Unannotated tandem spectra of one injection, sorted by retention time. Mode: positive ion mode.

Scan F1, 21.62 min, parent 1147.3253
(281.089, 20)|(355.195, 27)|(356.005, 10)|(429.187, 21)|(445.207, 12)|(461.097, 13)|(568.298, 10)|(986.669, 16)|(1062.293, 29)|(1087.376, 11)|(1110.571, 19)|(1111.747, 27)|(1112.422, 100)|(1129.912, 43)

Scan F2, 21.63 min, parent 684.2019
(147.066, 12)|(149.045, 20)|(207.032, 13)|(221.084, 42)|(225.043, 18)|(266.999, 10)|(281.051, 18)|(285.010, 11)|(299.062, 8)|(341.018, 100)|(355.070, 59)|(359.029, 45)|(400.985, 15)|(429.089, 35)

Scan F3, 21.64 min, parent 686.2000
(147.066, 26)|(149.045, 39)|(221.084, 63)|(225.043, 31)|(341.018, 99)|(342.018, 57)|(343.015, 100)|(355.070, 53)|(356.071, 36)|(357.068, 56)|(359.029, 43)|(360.029, 24)|(361.026, 43)|(431.087, 44)

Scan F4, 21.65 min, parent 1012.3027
(147.065, 11)|(149.045, 21)|(221.085, 13)|(223.063, 11)|(225.043, 13)|(237.079, 82)|(266.999, 32)|(281.051, 47)|(285.009, 40)|(299.062, 22)|(341.018, 68)|(355.070, 100)|(359.028, 28)|(429.089, 9)

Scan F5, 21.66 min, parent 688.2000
(149.045, 27)|(221.084, 37)|(223.080, 28)|(341.017, 34)|(342.018, 38)|(343.015, 100)|(344.015, 44)|(345.013, 37)|(356.070, 21)|(357.068, 52)|(358.068, 23)|(361.026, 39)|(362.026, 23)|(431.087, 27)

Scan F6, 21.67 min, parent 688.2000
(342.034, 6)|(342.999, 15)|(344.060, 8)|(345.013, 7)|(355.094, 7)|(356.045, 7)|(357.059, 20)|(358.037, 9)|(359.083, 11)|(429.065, 13)|(430.119, 24)|(431.090, 100)|(432.082, 54)|(433.065, 90)

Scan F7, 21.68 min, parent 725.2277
(343.025, 35)|(471.819, 70)|(480.463, 43)|(481.463, 27)|(483.431, 20)|(522.112, 21)|(540.106, 53)|(585.497, 33)|(592.346, 23)|(647.853, 28)|(665.161, 42)|(689.969, 53)|(707.482, 100)|(708.725, 80)

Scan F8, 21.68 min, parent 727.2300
(382.451, 12)|(443.206, 14)|(461.520, 24)|(483.514, 21)|(521.398, 17)|(587.489, 24)|(611.330, 19)|(668.366, 51)|(669.665, 94)|(692.465, 14)|(709.037, 44)|(710.522, 100)|(714.362, 17)|(718.066, 21)

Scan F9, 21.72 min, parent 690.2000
(149.045, 25)|(221.085, 33)|(223.081, 47)|(343.015, 82)|(344.015, 67)|(345.013, 100)|(346.013, 30)|(357.068, 39)|(358.068, 34)|(359.065, 50)|(361.027, 37)|(362.027, 29)|(363.024, 36)|(433.085, 38)

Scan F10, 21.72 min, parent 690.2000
(343.017, 11)|(344.077, 8)|(345.047, 11)|(357.049, 14)|(358.036, 14)|(359.040, 16)|(360.119, 6)|(430.099, 6)|(431.092, 37)|(432.085, 46)|(433.073, 100)|(434.096, 43)|(435.052, 43)|(690.209, 23)

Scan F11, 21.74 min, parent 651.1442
(221.022, 100)|(280.993, 39)|(295.151, 23)|(339.294, 19)|(355.048, 45)|(429.137, 34)|(489.102, 36)|(563.152, 29)|(590.546, 18)|(593.424, 35)|(615.113, 38)|(632.633, 19)|(633.340, 35)|(634.207, 25)

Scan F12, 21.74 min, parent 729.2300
(399.426, 15)|(538.460, 28)|(565.552, 28)|(566.680, 35)|(578.349, 15)|(592.797, 19)|(667.434, 18)|(669.645, 35)|(699.570, 25)|(710.909, 53)|(711.690, 100)|(712.721, 93)|(713.788, 16)|(720.541, 29)

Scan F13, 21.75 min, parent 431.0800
(147.066, 13)|(148.065, 2)|(149.045, 18)|(149.062, 4)|(150.044, 3)|(151.042, 6)|(227.040, 2)|(326.985, 5)|(341.018, 18)|(342.018, 13)|(343.015, 100)|(359.029, 7)|(360.030, 6)|(361.026, 41)

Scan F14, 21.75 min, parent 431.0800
(311.359, 1)|(341.024, 17)|(342.017, 15)|(343.005, 100)|(343.900, 2)|(359.090, 2)|(360.052, 2)|(361.011, 12)|(371.196, 1)

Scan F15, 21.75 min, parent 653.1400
(177.086, 18)|(251.015, 13)|(356.038, 24)|(491.123, 21)|(537.113, 23)|(563.602, 18)|(568.486, 16)|(572.253, 14)|(576.438, 16)|(585.064, 21)|(595.362, 58)|(613.295, 21)|(634.689, 29)|(635.851, 100)

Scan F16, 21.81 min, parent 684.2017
(147.066, 12)|(149.045, 19)|(207.032, 13)|(221.084, 44)|(225.043, 16)|(239.095, 8)|(266.999, 11)|(281.051, 18)|(285.010, 10)|(341.018, 100)|(355.070, 55)|(359.029, 43)|(400.985, 14)|(429.089, 33)

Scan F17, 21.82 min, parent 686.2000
(149.045, 38)|(221.084, 62)|(225.043, 31)|(281.051, 22)|(341.018, 96)|(342.018, 51)|(343.016, 100)|(355.070, 51)|(356.071, 27)|(357.067, 57)|(359.028, 41)|(360.028, 26)|(361.026, 38)|(431.086, 41)

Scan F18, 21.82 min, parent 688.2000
(149.045, 22)|(221.084, 36)|(223.081, 32)|(341.018, 31)|(342.018, 31)|(343.015, 100)|(344.015, 40)|(345.012, 37)|(356.071, 22)|(357.067, 49)|(359.063, 22)|(361.026, 43)|(431.085, 22)|(433.086, 24)

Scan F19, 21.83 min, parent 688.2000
(341.987, 7)|(343.009, 19)|(344.059, 7)|(345.095, 8)|(355.057, 6)|(356.127, 6)|(357.036, 23)|(358.091, 6)|(359.136, 9)|(429.066, 16)|(430.069, 23)|(431.077, 100)|(432.074, 57)|(433.073, 88)

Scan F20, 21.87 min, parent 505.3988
(281.102, 30)|(283.187, 18)|(417.242, 20)|(419.914, 22)|(421.137, 35)|(445.137, 45)|(446.036, 24)|(447.176, 35)|(463.143, 21)|(469.107, 19)|(487.444, 92)|(488.328, 53)|(491.880, 66)|(497.032, 100)

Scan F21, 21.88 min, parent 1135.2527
(342.179, 24)|(772.262, 26)|(994.591, 70)|(995.365, 59)|(1011.203, 43)|(1018.314, 28)|(1019.907, 40)|(1051.234, 24)|(1077.827, 100)|(1078.795, 35)|(1100.282, 75)|(1101.280, 45)|(1118.387, 78)|(1127.892, 45)

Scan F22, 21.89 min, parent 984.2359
(223.063, 20)|(266.999, 30)|(281.051, 44)|(282.052, 18)|(283.048, 15)|(285.009, 28)|(299.062, 20)|(341.017, 52)|(342.018, 22)|(343.015, 19)|(355.070, 100)|(356.070, 46)|(357.068, 39)|(359.029, 20)

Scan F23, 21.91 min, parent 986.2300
(283.081, 27)|(299.112, 29)|(355.135, 34)|(357.145, 57)|(371.224, 32)|(372.085, 31)|(374.172, 31)|(431.015, 31)|(445.192, 28)|(447.165, 60)|(879.129, 100)|(935.174, 53)|(967.763, 30)|(969.015, 84)

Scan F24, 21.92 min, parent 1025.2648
(649.053, 42)|(804.042, 41)|(909.596, 33)|(921.269, 32)|(936.856, 67)|(938.026, 34)|(939.783, 51)|(966.153, 42)|(967.393, 70)|(988.862, 34)|(989.912, 41)|(1006.643, 32)|(1007.646, 100)|(1009.287, 33)

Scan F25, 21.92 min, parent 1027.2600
(805.010, 25)|(865.074, 53)|(923.059, 31)|(939.029, 49)|(941.324, 31)|(942.450, 36)|(961.700, 27)|(966.496, 28)|(967.819, 99)|(989.603, 37)|(991.524, 55)|(1008.886, 100)|(1009.741, 45)|(1011.029, 63)

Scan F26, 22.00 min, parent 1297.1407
(1161.028, 3)|(1174.190, 2)|(1175.011, 16)|(1190.917, 2)|(1208.227, 2)|(1248.966, 23)|(1262.968, 100)|(1264.083, 4)|(1265.034, 12)|(1281.086, 3)

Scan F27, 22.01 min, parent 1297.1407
(1160.025, 2)|(1173.180, 3)|(1173.981, 17)|(1189.872, 2)|(1207.134, 2)|(1247.321, 3)|(1247.953, 22)|(1261.921, 100)|(1263.166, 3)|(1264.021, 11)|(1279.903, 6)

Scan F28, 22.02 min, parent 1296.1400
(1085.061, 2)|(1098.987, 1)|(1158.942, 3)|(1173.003, 18)|(1189.157, 2)|(1206.077, 2)|(1247.020, 24)|(1260.987, 100)|(1262.921, 17)|(1279.075, 4)

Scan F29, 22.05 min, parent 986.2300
(758.067, 2)|(759.178, 4)|(845.094, 2)|(846.169, 7)|(847.156, 26)|(860.208, 8)|(861.188, 31)|(863.092, 20)|(877.151, 12)|(878.322, 29)|(879.146, 100)|(939.930, 2)|(951.099, 6)|(968.927, 3)

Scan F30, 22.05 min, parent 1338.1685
(807.284, 36)|(864.027, 23)|(954.939, 42)|(1119.412, 25)|(1138.655, 22)|(1163.136, 25)|(1191.121, 31)|(1246.359, 66)|(1249.005, 26)|(1250.993, 100)|(1254.726, 30)|(1279.860, 26)|(1284.991, 24)|(1321.570, 85)

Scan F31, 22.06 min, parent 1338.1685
(618.666, 30)|(1083.339, 29)|(1090.166, 24)|(1161.868, 47)|(1190.536, 26)|(1192.688, 31)|(1222.679, 25)|(1248.399, 45)|(1250.022, 68)|(1280.346, 25)|(1280.964, 37)|(1285.107, 40)|(1301.993, 100)|(1319.522, 31)

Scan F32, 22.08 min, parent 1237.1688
(1012.980, 4)|(1026.980, 7)|(1100.397, 9)|(1101.037, 37)|(1114.151, 5)|(1115.048, 29)|(1131.045, 4)|(1188.968, 100)|(1202.440, 25)|(1203.088, 97)|(1203.906, 3)|(1204.964, 28)|(1220.511, 3)|(1221.176, 14)

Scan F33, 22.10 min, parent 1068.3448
(535.019, 15)|(621.936, 16)|(779.614, 28)|(784.090, 17)|(951.136, 14)|(953.419, 38)|(981.140, 36)|(984.373, 42)|(1009.569, 35)|(1011.516, 24)|(1020.690, 19)|(1033.570, 22)|(1050.751, 100)|(1051.568, 15)

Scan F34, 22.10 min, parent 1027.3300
(281.102, 25)|(341.057, 12)|(355.082, 32)|(356.068, 19)|(357.110, 11)|(371.015, 12)|(429.059, 53)|(430.109, 31)|(431.078, 40)|(503.111, 44)|(504.164, 32)|(505.116, 50)|(964.594, 24)|(965.281, 100)

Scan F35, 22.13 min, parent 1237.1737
(1012.105, 5)|(1026.045, 6)|(1099.199, 7)|(1100.070, 34)|(1113.407, 5)|(1114.179, 22)|(1130.208, 4)|(1188.021, 100)|(1188.718, 3)|(1201.015, 4)|(1202.137, 60)|(1203.392, 5)|(1204.152, 23)|(1220.071, 16)

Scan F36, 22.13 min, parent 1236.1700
(965.124, 2)|(1011.046, 5)|(1025.087, 10)|(1099.039, 49)|(1113.036, 26)|(1129.046, 5)|(1186.523, 15)|(1187.246, 100)|(1200.038, 6)|(1201.198, 75)|(1202.264, 5)|(1203.104, 31)|(1217.756, 2)|(1219.053, 19)

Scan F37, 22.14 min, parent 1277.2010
(883.758, 30)|(1101.829, 35)|(1158.812, 32)|(1163.636, 23)|(1189.851, 100)|(1208.751, 31)|(1215.474, 27)|(1217.734, 30)|(1221.303, 49)|(1227.227, 66)|(1232.978, 63)|(1243.132, 49)|(1259.670, 73)|(1260.998, 91)

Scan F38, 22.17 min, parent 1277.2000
(905.929, 37)|(967.098, 41)|(1100.889, 48)|(1114.829, 47)|(1132.706, 31)|(1188.985, 91)|(1219.351, 49)|(1224.789, 51)|(1238.917, 38)|(1241.106, 100)|(1258.431, 85)|(1259.532, 97)|(1260.198, 43)|(1267.547, 75)

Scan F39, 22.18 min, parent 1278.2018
(833.419, 32)|(960.229, 100)|(1063.901, 52)|(1088.471, 33)|(1121.504, 65)|(1123.566, 45)|(1195.149, 36)|(1210.903, 97)|(1219.898, 42)|(1222.786, 71)|(1236.887, 57)|(1239.981, 44)|(1244.018, 79)|(1245.114, 57)

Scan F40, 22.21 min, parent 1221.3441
(281.056, 13)|(341.099, 12)|(355.003, 30)|(356.165, 10)|(429.154, 37)|(430.149, 17)|(431.053, 26)|(445.253, 11)|(503.057, 17)|(505.074, 16)|(1171.130, 14)|(1185.892, 13)|(1186.622, 15)|(1187.228, 100)

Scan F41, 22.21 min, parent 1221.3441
(281.068, 17)|(282.004, 8)|(325.182, 6)|(341.010, 14)|(355.137, 16)|(356.124, 19)|(429.094, 29)|(430.092, 18)|(445.158, 11)|(503.058, 27)|(504.109, 11)|(1184.364, 12)|(1185.533, 56)|(1186.320, 100)

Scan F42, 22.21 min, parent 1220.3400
(281.073, 16)|(325.027, 7)|(340.969, 24)|(355.049, 57)|(371.094, 9)|(429.079, 70)|(445.124, 24)|(503.030, 50)|(593.185, 5)|(947.203, 6)|(1182.684, 5)|(1183.651, 13)|(1184.623, 41)|(1185.343, 100)

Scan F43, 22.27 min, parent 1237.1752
(967.054, 3)|(1027.086, 6)|(1100.043, 8)|(1100.985, 41)|(1114.343, 4)|(1115.027, 34)|(1130.400, 17)|(1131.098, 55)|(1188.994, 100)|(1202.969, 39)|(1204.551, 5)|(1205.206, 14)|(1220.016, 4)|(1220.996, 38)

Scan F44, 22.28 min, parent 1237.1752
(1024.946, 3)|(1026.038, 8)|(1099.162, 8)|(1100.106, 40)|(1113.975, 51)|(1129.188, 13)|(1130.056, 68)|(1187.441, 18)|(1188.120, 100)|(1201.987, 44)|(1203.505, 8)|(1204.262, 14)|(1218.948, 7)|(1220.069, 50)

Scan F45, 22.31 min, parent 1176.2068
(951.989, 10)|(965.388, 8)|(966.149, 8)|(1039.460, 13)|(1040.198, 41)|(1053.057, 4)|(1054.181, 30)|(1069.986, 10)|(1127.180, 13)|(1128.133, 100)|(1129.138, 3)|(1143.360, 5)|(1144.143, 27)|(1160.046, 66)

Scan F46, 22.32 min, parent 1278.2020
(567.574, 34)|(596.830, 40)|(863.452, 17)|(1101.161, 67)|(1102.164, 19)|(1104.227, 16)|(1123.834, 33)|(1162.694, 32)|(1190.047, 100)|(1192.105, 18)|(1220.146, 19)|(1227.916, 21)|(1236.928, 35)|(1242.566, 77)

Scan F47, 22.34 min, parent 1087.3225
(281.066, 10)|(355.013, 17)|(356.163, 22)|(429.024, 24)|(430.158, 12)|(431.223, 10)|(502.920, 22)|(504.209, 18)|(505.040, 16)|(579.143, 15)|(817.225, 10)|(1023.302, 7)|(1039.174, 100)|(1053.271, 17)

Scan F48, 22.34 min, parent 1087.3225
(281.077, 27)|(282.154, 22)|(285.130, 20)|(325.123, 11)|(355.153, 61)|(356.005, 18)|(429.147, 45)|(430.132, 12)|(503.263, 21)|(504.224, 41)|(1036.069, 15)|(1037.522, 63)|(1038.398, 100)|(1052.256, 86)

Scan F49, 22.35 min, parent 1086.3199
(281.088, 28)|(299.000, 11)|(355.072, 79)|(371.144, 19)|(429.095, 29)|(445.076, 11)|(503.151, 74)|(982.093, 17)|(998.121, 20)|(1021.373, 21)|(1036.609, 26)|(1037.361, 100)|(1050.293, 26)|(1051.428, 49)

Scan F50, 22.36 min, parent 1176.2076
(817.184, 5)|(951.127, 10)|(965.106, 21)|(1039.153, 39)|(1052.312, 4)|(1053.210, 28)|(1068.873, 5)|(1069.504, 3)|(1091.447, 9)|(1127.108, 100)|(1141.114, 12)|(1143.105, 47)|(1159.000, 46)|(1159.750, 6)

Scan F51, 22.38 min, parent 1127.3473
(683.058, 17)|(817.130, 32)|(877.045, 12)|(950.939, 20)|(965.284, 82)|(1039.307, 100)|(1067.868, 20)|(1076.137, 13)|(1077.874, 11)|(1078.961, 18)|(1086.883, 53)|(1090.713, 16)|(1104.464, 13)|(1109.740, 14)

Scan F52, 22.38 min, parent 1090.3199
(354.959, 34)|(356.119, 53)|(357.432, 47)|(431.050, 20)|(503.121, 19)|(505.132, 25)|(577.052, 24)|(744.940, 36)|(1032.766, 18)|(1039.643, 100)|(1040.779, 91)|(1041.437, 44)|(1055.075, 70)|(1074.266, 25)

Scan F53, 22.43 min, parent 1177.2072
(759.682, 5)|(954.091, 4)|(968.095, 9)|(1041.063, 8)|(1042.092, 27)|(1056.133, 16)|(1094.265, 8)|(1129.514, 8)|(1130.143, 50)|(1144.048, 100)|(1145.112, 7)|(1146.204, 23)|(1161.233, 6)|(1162.028, 31)

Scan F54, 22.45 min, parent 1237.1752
(535.186, 4)|(1013.059, 6)|(1027.105, 8)|(1100.066, 9)|(1101.115, 48)|(1115.072, 31)|(1131.194, 12)|(1189.018, 100)|(1189.933, 4)|(1202.144, 7)|(1203.215, 47)|(1205.001, 49)|(1220.573, 13)|(1221.259, 57)

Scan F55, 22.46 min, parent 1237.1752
(1025.085, 4)|(1026.029, 7)|(1099.059, 8)|(1100.049, 50)|(1113.186, 6)|(1114.026, 41)|(1116.055, 5)|(1130.095, 11)|(1187.973, 100)|(1201.996, 43)|(1203.022, 5)|(1204.017, 40)|(1218.985, 6)|(1219.986, 77)

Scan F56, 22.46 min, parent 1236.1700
(965.082, 5)|(1010.931, 8)|(1025.087, 12)|(1099.001, 55)|(1113.017, 34)|(1115.052, 3)|(1129.207, 8)|(1187.046, 100)|(1201.018, 44)|(1202.366, 8)|(1203.119, 42)|(1217.861, 5)|(1219.053, 63)|(1219.757, 3)

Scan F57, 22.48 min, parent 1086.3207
(281.053, 6)|(299.065, 9)|(355.221, 9)|(429.190, 8)|(816.175, 6)|(865.371, 7)|(966.211, 10)|(1038.323, 20)|(1051.855, 14)|(1054.061, 100)|(1057.265, 5)|(1069.615, 27)|(1070.282, 69)|(1075.279, 6)

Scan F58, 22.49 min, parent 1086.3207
(281.351, 3)|(503.191, 7)|(681.329, 7)|(965.176, 16)|(997.047, 5)|(1028.426, 7)|(1036.712, 8)|(1051.135, 3)|(1051.805, 5)|(1053.158, 100)|(1054.148, 9)|(1069.162, 95)|(1069.801, 5)|(1075.805, 4)

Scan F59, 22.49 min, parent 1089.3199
(355.252, 8)|(429.032, 7)|(504.141, 6)|(579.939, 6)|(777.485, 6)|(834.436, 6)|(1037.302, 6)|(1039.175, 4)|(1054.117, 17)|(1055.999, 75)|(1058.001, 5)|(1071.992, 100)|(1072.890, 6)|(1077.021, 8)

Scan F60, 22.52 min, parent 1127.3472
(682.954, 32)|(744.036, 45)|(878.138, 52)|(952.048, 27)|(1040.177, 74)|(1043.233, 48)|(1068.645, 56)|(1074.907, 22)|(1075.950, 43)|(1077.868, 60)|(1092.641, 31)|(1110.821, 100)|(1111.475, 33)|(1118.223, 22)

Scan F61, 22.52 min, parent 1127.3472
(793.817, 6)|(891.071, 13)|(965.226, 18)|(993.944, 9)|(1039.137, 39)|(1042.184, 23)|(1062.793, 11)|(1075.785, 8)|(1077.075, 27)|(1078.721, 12)|(1089.697, 10)|(1109.025, 9)|(1109.901, 12)|(1127.340, 100)

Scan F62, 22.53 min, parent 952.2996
(237.082, 15)|(311.145, 2)|(355.113, 1)|(371.136, 1)|(385.134, 1)|(533.172, 1)|(607.215, 3)|(681.252, 6)|(902.384, 13)|(903.316, 100)

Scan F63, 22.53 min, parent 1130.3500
(507.611, 29)|(871.072, 26)|(887.616, 56)|(946.885, 29)|(960.549, 22)|(968.244, 48)|(972.724, 35)|(1041.400, 39)|(1042.287, 100)|(1045.886, 78)|(1068.421, 32)|(1069.888, 30)|(1072.630, 23)|(1077.961, 87)

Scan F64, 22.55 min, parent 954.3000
(149.045, 1)|(163.060, 4)|(207.032, 1)|(207.069, 3)|(223.064, 3)|(225.045, 1)|(237.079, 100)|(238.080, 24)|(239.076, 18)|(281.050, 2)|(311.098, 5)|(312.098, 2)|(313.096, 1)|(355.072, 1)

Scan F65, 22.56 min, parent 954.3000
(237.058, 12)|(238.056, 3)|(239.070, 3)|(311.051, 1)|(609.237, 2)|(681.168, 1)|(682.180, 2)|(683.163, 4)|(903.502, 4)|(904.665, 28)|(905.286, 100)

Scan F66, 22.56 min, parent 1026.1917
(147.066, 46)|(149.045, 78)|(221.084, 62)|(281.051, 25)|(400.984, 31)|(460.952, 32)|(534.970, 24)|(535.971, 26)|(594.937, 32)|(595.938, 41)|(655.904, 25)|(728.923, 47)|(729.923, 100)|(743.976, 25)

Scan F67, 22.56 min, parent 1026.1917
(818.064, 1)|(832.099, 2)|(905.142, 6)|(906.118, 24)|(920.188, 1)|(993.342, 29)|(994.190, 100)|(995.036, 1)|(1009.115, 4)|(1010.148, 15)

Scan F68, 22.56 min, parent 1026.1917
(147.066, 37)|(149.045, 60)|(221.084, 55)|(281.051, 24)|(341.017, 17)|(400.985, 31)|(460.952, 34)|(534.970, 36)|(594.937, 50)|(608.989, 17)|(654.904, 33)|(668.956, 20)|(728.923, 100)|(742.974, 28)

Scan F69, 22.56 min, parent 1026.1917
(817.019, 2)|(830.999, 2)|(905.010, 24)|(919.030, 1)|(993.013, 100)|(1008.544, 3)|(1009.146, 11)

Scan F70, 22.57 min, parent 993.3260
(147.066, 37)|(149.045, 61)|(207.032, 14)|(221.084, 64)|(281.051, 26)|(341.017, 17)|(400.984, 37)|(460.952, 35)|(534.969, 43)|(594.937, 51)|(654.904, 33)|(668.956, 16)|(728.922, 100)|(742.978, 17)

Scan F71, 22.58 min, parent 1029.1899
(147.065, 61)|(149.045, 96)|(221.084, 66)|(222.084, 24)|(537.970, 24)|(595.938, 30)|(596.935, 37)|(597.937, 32)|(656.902, 27)|(657.903, 22)|(729.923, 39)|(730.921, 73)|(731.920, 100)|(745.972, 25)

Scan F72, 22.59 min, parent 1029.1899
(820.067, 1)|(833.246, 1)|(834.071, 2)|(906.123, 2)|(907.097, 5)|(908.072, 21)|(921.965, 2)|(995.283, 26)|(996.140, 100)|(997.182, 1)|(1010.603, 1)|(1011.379, 6)|(1012.120, 19)

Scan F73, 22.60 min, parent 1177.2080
(953.142, 8)|(966.975, 15)|(1040.084, 5)|(1041.134, 36)|(1055.216, 17)|(1070.557, 3)|(1071.338, 3)|(1128.491, 7)|(1129.168, 48)|(1143.109, 100)|(1144.198, 4)|(1145.297, 13)|(1161.177, 60)|(1162.002, 3)

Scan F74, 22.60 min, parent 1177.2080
(877.973, 5)|(950.852, 3)|(952.037, 6)|(966.024, 12)|(1039.305, 7)|(1039.992, 32)|(1054.011, 15)|(1070.131, 5)|(1127.930, 55)|(1142.043, 100)|(1143.089, 3)|(1144.109, 14)|(1158.625, 5)|(1159.986, 51)

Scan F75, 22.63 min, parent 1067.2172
(220.919, 33)|(762.202, 17)|(785.085, 100)|(905.064, 41)|(928.776, 28)|(952.284, 64)|(983.548, 75)|(1007.626, 48)|(1011.166, 18)

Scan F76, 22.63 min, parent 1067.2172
(443.507, 34)|(629.642, 54)|(697.108, 29)|(839.486, 28)|(934.752, 48)|(979.195, 100)|(982.812, 71)|(985.519, 26)|(1007.665, 47)|(1009.264, 53)|(1023.636, 45)|(1026.688, 31)|(1048.986, 80)|(1049.765, 25)

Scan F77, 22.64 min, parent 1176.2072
(876.962, 3)|(891.025, 3)|(950.957, 11)|(965.028, 15)|(1039.008, 48)|(1053.144, 19)|(1069.142, 4)|(1127.048, 53)|(1141.041, 100)|(1142.130, 3)|(1143.070, 14)|(1158.377, 8)|(1159.133, 37)|(1159.929, 3)

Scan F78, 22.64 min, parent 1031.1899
(147.066, 60)|(149.045, 100)|(221.085, 63)|(537.970, 32)|(538.970, 26)|(596.933, 24)|(597.932, 37)|(598.939, 29)|(657.900, 25)|(730.921, 46)|(731.918, 86)|(732.924, 86)|(733.918, 72)|(745.979, 28)

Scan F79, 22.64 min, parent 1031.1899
(836.001, 1)|(907.139, 1)|(908.107, 5)|(909.106, 13)|(910.084, 18)|(924.131, 1)|(997.158, 52)|(998.108, 100)|(998.833, 3)|(1013.039, 14)|(1014.111, 21)

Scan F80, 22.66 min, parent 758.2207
(147.066, 24)|(149.045, 39)|(207.033, 12)|(221.085, 45)|(225.043, 18)|(281.051, 100)|(299.062, 40)|(326.966, 13)|(341.018, 69)|(344.977, 9)|(355.070, 38)|(359.029, 31)|(415.037, 47)|(429.089, 15)

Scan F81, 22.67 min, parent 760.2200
(147.066, 35)|(149.045, 56)|(221.084, 53)|(281.051, 100)|(282.052, 41)|(283.048, 36)|(299.062, 41)|(341.018, 56)|(342.018, 34)|(343.015, 39)|(355.070, 32)|(359.029, 25)|(415.037, 30)|(417.035, 33)

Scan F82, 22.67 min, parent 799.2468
(128.021, 59)|(139.871, 62)|(225.981, 58)|(240.774, 53)|(295.071, 100)|(296.879, 61)|(320.906, 61)|(467.425, 60)|(633.848, 54)|(752.011, 50)

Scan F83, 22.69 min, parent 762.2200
(147.066, 49)|(149.045, 83)|(221.084, 62)|(281.051, 100)|(282.051, 73)|(283.048, 92)|(299.061, 41)|(301.058, 39)|(341.017, 48)|(342.018, 49)|(343.015, 76)|(344.016, 38)|(357.067, 46)|(417.035, 51)

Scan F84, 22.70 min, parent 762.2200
(281.056, 69)|(282.023, 59)|(283.053, 94)|(284.062, 34)|(285.028, 18)|(430.092, 27)|(431.081, 57)|(432.087, 34)|(433.082, 30)|(503.112, 19)|(504.151, 45)|(505.153, 100)|(506.117, 86)|(507.078, 76)

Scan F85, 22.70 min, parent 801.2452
(279.093, 57)|(428.940, 72)|(547.365, 56)|(548.328, 100)|(549.294, 35)|(572.711, 49)|(738.032, 88)|(783.555, 30)|(784.690, 97)

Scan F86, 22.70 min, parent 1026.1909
(147.066, 34)|(149.045, 60)|(221.084, 59)|(281.051, 19)|(341.017, 18)|(400.984, 32)|(460.951, 33)|(534.970, 31)|(594.936, 51)|(608.989, 15)|(654.904, 30)|(668.955, 17)|(728.922, 100)|(742.974, 25)

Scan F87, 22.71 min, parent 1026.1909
(817.040, 1)|(830.963, 2)|(905.004, 26)|(919.123, 2)|(993.043, 100)|(994.079, 1)|(1009.027, 20)

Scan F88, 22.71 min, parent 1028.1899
(147.066, 42)|(149.045, 64)|(221.084, 50)|(281.051, 21)|(400.984, 21)|(460.952, 19)|(462.950, 18)|(534.969, 18)|(536.970, 22)|(596.934, 32)|(656.902, 30)|(728.921, 22)|(729.921, 34)|(730.921, 100)

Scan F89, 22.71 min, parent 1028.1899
(819.109, 1)|(833.113, 2)|(905.252, 2)|(906.304, 5)|(907.144, 23)|(995.034, 100)|(995.886, 1)|(1010.993, 21)|(1011.721, 1)

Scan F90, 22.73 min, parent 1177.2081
(953.101, 8)|(967.186, 8)|(1040.315, 8)|(1041.118, 39)|(1055.125, 11)|(1070.512, 7)|(1071.223, 6)|(1128.537, 8)|(1129.201, 39)|(1141.965, 11)|(1143.210, 100)|(1144.384, 5)|(1145.302, 8)|(1161.307, 11)

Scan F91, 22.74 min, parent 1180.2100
(955.088, 6)|(968.011, 4)|(969.037, 5)|(1042.105, 7)|(1043.123, 36)|(1057.180, 22)|(1073.228, 9)|(1130.631, 14)|(1131.250, 33)|(1143.921, 7)|(1145.098, 100)|(1146.365, 5)|(1147.181, 9)|(1162.917, 16)

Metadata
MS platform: LTQ Velos ETD
Run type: blank
Method: LC-MS/MS lipidomics, positive mode
Data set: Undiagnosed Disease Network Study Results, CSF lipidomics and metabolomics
